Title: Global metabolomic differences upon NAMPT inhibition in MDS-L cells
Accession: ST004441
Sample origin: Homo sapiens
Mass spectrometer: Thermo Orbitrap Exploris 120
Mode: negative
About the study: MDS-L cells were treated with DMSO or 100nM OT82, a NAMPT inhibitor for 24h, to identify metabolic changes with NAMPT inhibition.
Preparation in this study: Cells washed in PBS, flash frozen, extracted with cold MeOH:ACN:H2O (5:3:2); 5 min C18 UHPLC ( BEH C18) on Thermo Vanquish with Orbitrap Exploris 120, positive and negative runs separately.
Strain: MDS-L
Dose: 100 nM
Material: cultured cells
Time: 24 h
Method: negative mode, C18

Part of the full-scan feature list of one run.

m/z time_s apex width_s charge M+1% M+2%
481.246 121 5.3e4 2 - - -
135.045 121 4.3e4 2 - - -
351.221 121 3.4e5 2 1 17 66
425.258 121 2.8e5 2 - - -
149.945 121 2.0e5 10 - - -
779.564 121 9.3e4 13 - - -
251.060 121 7.2e4 2 - - -
174.887 121 5.2e4 4 - - -
485.239 121 4.3e4 2 - - -
427.234 121 4.2e4 3 - - -
422.328 122 3.1e5 14 1 29 -
212.835 122 2.6e5 8 - - -
175.076 122 9.6e4 4 - - -
305.082 122 9.1e4 2 - - -
833.518 122 6.6e4 10 - - -
528.310 122 5.9e4 3 - - -
253.217 122 4.3e4 2 - - -
423.145 122 4.0e4 2 - - -
267.124 122 3.9e4 2 - - -
757.915 122 1.0e5 8 - - -
211.127 122 9.7e4 12 - - -
513.310 122 8.4e4 1 - - -
227.794 122 7.7e4 7 - - -
774.528 122 7.1e4 5 - - -
470.287 122 6.2e4 4 - - -
319.177 122 5.0e4 2 - - -
325.202 122 4.8e4 2 - - -
786.529 122 2.0e5 11 - - -
216.830 122 9.1e4 6 - - -
238.877 122 8.0e4 8 - - -
329.197 122 6.9e4 6 - - -
269.176 122 6.2e4 10 - - -
402.270 122 5.8e4 12 - - -
208.062 122 2.6e5 2 - - -
395.247 122 2.4e5 2 - - -
805.579 122 9.5e4 10 - - -
419.229 122 6.0e4 5 - - -
229.108 122 5.9e4 2 - - -
177.056 123 1.5e5 2 - - -
247.843 123 1.4e5 6 - - -
116.934 123 8.9e4 10 - - -
794.583 123 8.9e4 15 - - -
325.166 123 7.8e4 7 - - -
191.071 123 7.3e4 4 - - -
371.226 123 7.0e4 12 - - -
158.127 123 7.0e4 3 - - -
269.139 123 7.0e4 2 - - -
883.534 123 6.9e4 6 - - -
213.077 123 5.7e4 4 - - -
403.234 123 5.3e4 14 - - -
158.871 123 4.6e4 5 - - -
329.233 123 2.4e5 2 - - -
439.274 123 1.7e5 1 - - -
245.845 123 1.5e5 6 - - -
136.863 123 1.5e5 2 - - -
103.957 123 1.4e5 10 - - -
452.366 123 1.1e5 11 - - -
573.365 123 6.7e4 2 - - -
118.016 123 5.2e4 6 - - -
461.240 123 4.6e4 1 - - -
273.171 123 3.7e4 2 - - -
229.181 123 2.4e5 2 - - -
478.294 123 2.2e5 3 1 30 -
297.047 123 1.2e5 2 - - -
457.246 123 1.0e5 6 - - -
820.598 123 9.2e4 12 - - -
365.088 123 9.0e4 3 - - -
732.482 123 8.1e4 10 - - -
236.879 123 7.4e4 8 - - -
845.610 123 6.6e4 12 - - -
483.299 123 6.4e4 1 - - -
147.947 124 3.5e5 11 - - -
482.255 124 1.8e5 6 - - -
401.218 124 1.1e5 16 - - -
119.035 124 6.5e4 43 - - -
89.941 124 5.9e4 3 - - -
201.906 124 5.0e4 4 - - -
899.505 124 4.6e4 2 - - -
215.051 124 1.9e5 2 - - -
492.346 124 7.3e4 8 - - -
219.103 124 5.9e4 6 - - -
137.036 124 5.9e4 9 - - -
271.155 124 5.7e4 6 - - -
315.218 124 5.7e4 2 - - -
269.889 124 5.6e4 5 - - -
305.176 124 2.9e5 2 - - -
293.175 124 2.7e5 2 1 20 -
812.545 124 2.1e5 10 - - -
761.582 124 1.6e5 11 - - -
804.612 124 6.9e4 6 - - -
758.498 124 6.0e4 5 - - -
135.044 124 5.3e4 5 - - -
297.244 124 5.1e4 3 - - -
810.529 124 2.6e5 10 1 46 -
462.257 124 2.5e5 3 2 57 -
332.174 124 1.5e5 6 - - -
349.242 124 7.9e4 2 - - -
205.087 124 7.5e4 4 - - -
299.186 124 6.5e4 5 - - -
179.071 124 5.7e4 1 - - -
459.260 124 5.0e4 1 - - -
832.512 124 4.4e4 4 - - -
816.576 125 2.8e5 11 1 48 -
271.192 125 9.8e4 3 - - -
281.176 125 5.8e4 2 - - -
826.597 125 4.9e4 3 - - -
872.694 125 4.7e4 3 - - -
747.566 125 4.1e4 2 - - -
789.548 125 3.7e5 10 1 25 -
189.092 125 2.4e5 3 - - -
804.576 125 1.9e5 11 - - -
826.560 125 1.5e5 10 - - -
166.051 125 1.4e5 4 - - -
146.908 125 1.1e5 7 - - -
237.150 125 7.9e4 5 - - -
404.328 125 5.8e4 2 - - -
349.091 125 5.6e4 6 - - -
165.041 125 3.8e4 2 - - -
125.900 125 3.6e5 14 - - -
193.087 125 1.6e5 2 - - -
177.092 125 1.4e5 4 - - -
444.142 125 1.3e5 15 - - -
387.286 125 1.3e5 2 - - -
482.756 125 1.3e5 8 - - -
357.228 125 8.7e4 7 - - -
327.218 125 8.7e4 9 - - -
869.610 125 6.8e4 9 - - -
585.328 125 6.6e4 1 - - -
843.594 125 6.5e4 6 - - -
782.497 125 6.4e4 7 - - -
830.592 125 5.4e4 4 - - -
145.051 125 4.9e4 3 - - -
405.250 125 4.0e4 4 - - -
136.863 125 1.7e5 2 - - -
435.278 125 1.2e5 12 - - -
199.098 125 5.8e4 7 - - -
301.129 125 5.6e4 5 - - -
317.124 125 5.4e4 4 - - -
255.088 125 4.9e4 8 - - -
136.967 125 4.7e4 4 - - -
229.145 126 2.5e5 2 - - -
283.192 126 2.2e5 3 - - -
311.117 126 1.9e5 13 - - -
844.607 126 1.5e5 13 - - -
445.186 126 1.2e5 1 - - -
242.056 126 1.1e5 1 - - -
197.118 126 9.6e4 2 - - -
359.262 126 9.4e4 15 - - -
808.512 126 9.2e4 11 - - -
839.563 126 8.3e4 10 - - -
285.171 126 6.9e4 5 - - -
185.155 126 6.8e4 9 - - -
385.223 126 6.7e4 8 - - -
99.009 126 6.1e4 2 - - -
867.595 126 6.0e4 9 - - -
371.084 126 5.5e4 6 - - -
229.108 126 5.3e4 4 - - -
174.887 126 5.2e4 2 - - -
303.181 126 5.2e4 5 - - -
330.292 126 5.0e4 2 - - -
383.208 126 4.1e4 2 - - -
836.545 126 2.8e5 11 - - -
834.529 126 2.3e5 10 - - -
723.516 126 2.2e5 17 - - -
761.517 126 2.2e5 11 - - -
720.497 126 1.7e5 8 - - -
813.548 126 1.2e5 9 - - -
377.200 126 1.2e5 1 - - -
212.075 126 1.2e5 2 - - -
787.532 126 1.1e5 9 - - -
128.035 126 8.6e4 8 - - -
871.691 126 8.6e4 11 - - -
241.145 126 7.9e4 4 - - -
714.508 126 7.5e4 9 - - -
794.548 126 6.8e4 14 - - -
187.061 126 6.3e4 12 - - -
332.676 126 6.1e4 2 - - -
802.596 126 6.0e4 8 - - -
243.087 126 5.9e4 3 - - -
433.344 126 5.3e4 5 - - -
391.197 126 3.6e4 2 - - -
156.912 126 1.0e5 13 - - -
136.991 126 7.3e4 2 - - -
910.554 126 5.8e4 3 - - -
157.872 126 5.1e4 2 - - -
838.560 127 1.7e5 10 - - -
375.257 127 1.1e5 7 - - -
301.202 127 4.7e4 5 - - -
580.362 127 6.5e4 2 - - -
325.202 127 6.2e4 4 - - -
93.001 127 4.9e4 3 - - -
191.108 127 2.9e5 3 - - -
180.067 127 1.1e5 2 - - -
195.139 127 1.1e5 2 - - -
287.223 127 8.2e4 7 - - -
478.390 127 8.1e4 11 - - -
373.223 127 6.6e4 9 - - -
429.333 127 6.5e4 4 - - -
438.253 127 4.7e4 3 - - -
118.970 127 4.7e4 3 - - -
263.060 127 3.8e5 2 - - -
748.528 127 3.1e5 20 - - -
287.186 127 2.5e5 2 - - -
426.315 127 1.6e5 16 - - -
251.060 127 1.3e5 3 - - -
866.591 127 1.0e5 12 - - -
738.508 127 8.9e4 7 - - -
827.563 127 8.6e4 2 - - -
721.501 127 7.8e4 8 - - -
803.564 127 6.1e4 4 - - -
489.269 127 4.9e4 3 - - -
708.498 127 4.9e4 3 - - -
474.388 127 4.8e4 2 - - -
359.120 127 4.4e4 2 - - -
841.580 128 2.3e5 10 1 47 -
436.283 128 1.8e5 3 - - -
203.108 128 1.7e5 3 - - -
837.548 128 1.6e5 10 - - -
378.294 128 1.5e5 11 - - -
187.098 128 9.7e4 13 - - -
758.417 128 7.1e4 7 - - -
259.082 128 6.0e4 2 - - -
136.863 128 1.5e5 2 - - -
401.141 128 5.7e4 6 - - -
153.869 128 5.6e4 2 - - -
862.554 128 4.9e4 3 - - -
429.213 128 3.8e4 2 - - -
223.134 128 1.9e5 2 - - -
341.233 128 1.5e5 2 - - -
868.607 128 1.3e5 10 - - -
802.560 128 1.1e5 12 - - -
768.532 128 8.3e4 10 - - -
71.014 128 6.4e4 4 - - -
393.312 128 4.7e4 2 - - -
227.165 128 3.7e5 2 1 19 -
357.123 128 3.6e5 14 - - -
357.247 128 2.5e5 13 - - -
778.560 128 2.3e5 10 - - -
249.150 128 2.2e5 2 - - -
475.197 128 7.0e4 3 - - -
187.061 128 6.8e4 1 - - -
724.520 128 6.3e4 5 - - -
404.328 128 6.1e4 3 - - -
255.160 128 5.5e4 3 - - -
129.019 128 5.3e4 4 - - -
387.202 128 5.0e4 2 - - -
429.191 128 4.2e4 3 - - -
809.517 128 4.0e4 4 - - -
749.532 129 1.5e5 15 - - -
746.513 129 1.3e5 7 - - -
765.527 129 6.8e4 7 - - -
816.532 129 6.5e4 8 - - -
367.358 129 6.3e4 3 - - -
835.533 129 2.6e5 10 - - -
285.207 129 2.5e5 3 - - -
448.175 129 2.5e5 2 - - -
423.153 129 2.2e5 1 - - -
408.269 129 1.7e5 4 - - -
421.263 129 1.5e5 12 - - -
219.103 129 1.3e5 2 - - -
227.202 129 1.2e5 13 - - -
231.087 129 1.0e5 6 - - -
297.207 129 8.3e4 6 - - -
377.273 129 6.1e4 3 - - -
913.582 129 5.7e4 2 - - -
489.213 129 1.7e5 4 - - -
422.150 129 1.3e5 9 - - -
239.165 129 6.0e4 6 - - -
239.126 130 3.6e5 2 - - -
241.181 130 3.5e5 7 1 17 -
225.111 130 1.9e5 2 - - -
371.244 130 1.7e5 3 - - -
135.895 130 3.0e5 7 - - -
616.461 130 1.3e5 1 - - -
521.219 130 1.3e5 3 - - -
565.396 130 1.1e5 2 - - -
287.114 130 7.2e4 7 - - -
521.259 130 6.9e4 4 - - -
199.134 130 6.2e4 5 - - -
814.558 130 5.2e4 9 - - -
479.118 130 2.3e5 4 - - -
421.299 130 2.0e5 5 - - -
361.278 130 1.7e5 10 - - -
241.217 130 1.6e5 4 - - -
506.137 130 1.5e5 2 - - -
579.357 130 1.5e5 8 - - -
489.147 130 1.1e5 5 - - -
229.108 130 9.6e4 12 - - -
86.025 130 5.7e4 2 - - -
451.291 130 2.6e5 4 - - -
597.368 130 1.9e5 3 - - -
476.192 130 1.7e5 1 - - -
339.236 130 1.7e5 14 - - -
243.160 130 1.6e5 3 - - -
447.173 130 1.5e5 2 - - -
307.200 130 1.4e5 11 - - -
403.252 130 1.2e5 14 - - -
604.461 130 1.2e5 1 - - -
345.283 130 1.1e5 5 - - -
615.360 130 1.0e5 2 - - -
687.579 130 9.7e4 6 - - -
219.088 130 9.4e4 11 - - -
118.016 130 8.4e4 6 - - -
631.515 130 7.7e4 2 - - -
134.047 130 7.6e4 12 - - -
113.061 130 6.9e4 3 - - -
433.151 130 6.7e4 3 - - -
201.113 130 6.6e4 5 - - -
147.959 131 2.3e5 170 - - -
418.344 131 2.1e5 19 - - -
617.482 131 2.1e5 4 - - -
535.403 131 1.7e5 7 - - -
353.207 131 1.4e5 6 - - -
611.329 131 1.3e5 3 - - -
387.275 131 9.6e4 2 - - -
481.115 131 8.3e4 5 - - -
223.020 131 8.1e4 7 - - -
513.237 131 7.7e4 4 - - -
547.422 131 6.4e4 2 - - -
358.250 131 6.1e4 4 - - -
100.934 131 5.2e4 4 - - -
241.145 131 5.1e4 4 - - -
352.202 131 3.1e5 10 - - -
253.181 131 1.8e5 2 - - -
169.123 131 1.7e5 5 - - -
167.144 131 1.4e5 2 - - -
503.163 131 1.4e5 10 - - -
307.078 131 1.2e5 1 - - -
580.360 131 9.8e4 2 - - -
377.273 131 8.9e4 2 - - -
253.217 131 7.9e4 5 - - -
87.045 131 6.8e4 3 - - -
343.231 131 6.6e4 2 - - -
395.239 131 6.4e4 4 - - -
359.243 131 5.7e4 3 - - -
403.325 131 2.9e5 6 1 31 -
509.261 131 2.4e5 8 1 44 -
277.181 131 1.9e5 1 - - -
405.268 131 1.4e5 4 - - -
343.177 131 7.5e4 6 - - -
424.273 131 6.8e4 3 - - -
221.067 131 6.3e4 7 - - -
298.156 131 6.2e4 2 - - -
194.082 131 2.6e5 1 - - -
93.021 131 1.7e5 31 - - -
549.290 131 8.4e4 13 - - -
350.237 131 7.0e4 1 - - -
289.087 131 6.9e4 2 - - -
495.318 131 6.5e4 3 - - -
122.025 131 6.2e4 4 - - -
360.193 131 4.6e4 1 - - -
407.283 132 1.4e5 8 - - -
497.167 132 9.6e4 13 - - -
363.185 132 8.6e4 10 - - -
297.171 132 7.9e4 1 - - -
466.311 132 7.8e4 3 - - -
155.071 132 6.9e4 2 - - -
329.161 132 6.9e4 2 - - -
217.123 132 6.6e4 3 - - -
285.135 132 5.6e4 2 - - -
445.138 132 4.6e4 2 - - -
417.268 132 2.7e5 14 1 28 -
408.269 132 2.3e5 5 - - -
392.317 132 2.0e5 11 - - -
343.267 132 1.8e5 9 - - -
155.874 132 1.4e5 5 - - -
381.195 132 1.4e5 6 - - -
580.339 132 1.2e5 6 - - -
521.387 132 9.7e4 2 - - -
128.960 132 7.3e4 1 - - -
865.503 132 2.5e5 2 1 67 -
391.289 132 2.3e5 15 - - -
342.173 132 1.0e5 2 - - -
146.035 132 8.2e4 13 - - -
545.264 132 7.3e4 13 - - -
349.215 132 6.9e4 2 - - -
677.449 132 8.7e4 5 - - -
409.262 132 7.6e4 9 - - -
611.402 133 1.7e5 6 1 49 -
423.145 133 1.0e5 8 - - -
309.207 133 6.6e4 1 - - -
539.326 133 5.6e4 2 - - -
473.385 133 3.6e5 27 - - -
348.203 133 3.0e5 5 - - -
426.877 133 2.7e5 2 - - -
405.304 133 2.4e5 10 - - -
432.868 133 2.2e5 1 - - -
469.293 133 1.8e5 19 - - -
488.895 133 1.6e5 2 - - -
316.908 133 1.6e5 2 - - -
318.905 133 1.5e5 2 - - -
490.892 133 1.5e5 2 - - -
474.879 133 1.4e5 1 - - -
281.249 133 1.2e5 9 - - -
486.898 133 1.1e5 2 - - -
472.882 133 7.3e4 2 - - -
311.223 133 3.8e5 2 - - -
269.212 133 3.3e5 3 - - -
169.834 133 8.6e4 6 - - -
157.051 133 6.9e4 3 - - -
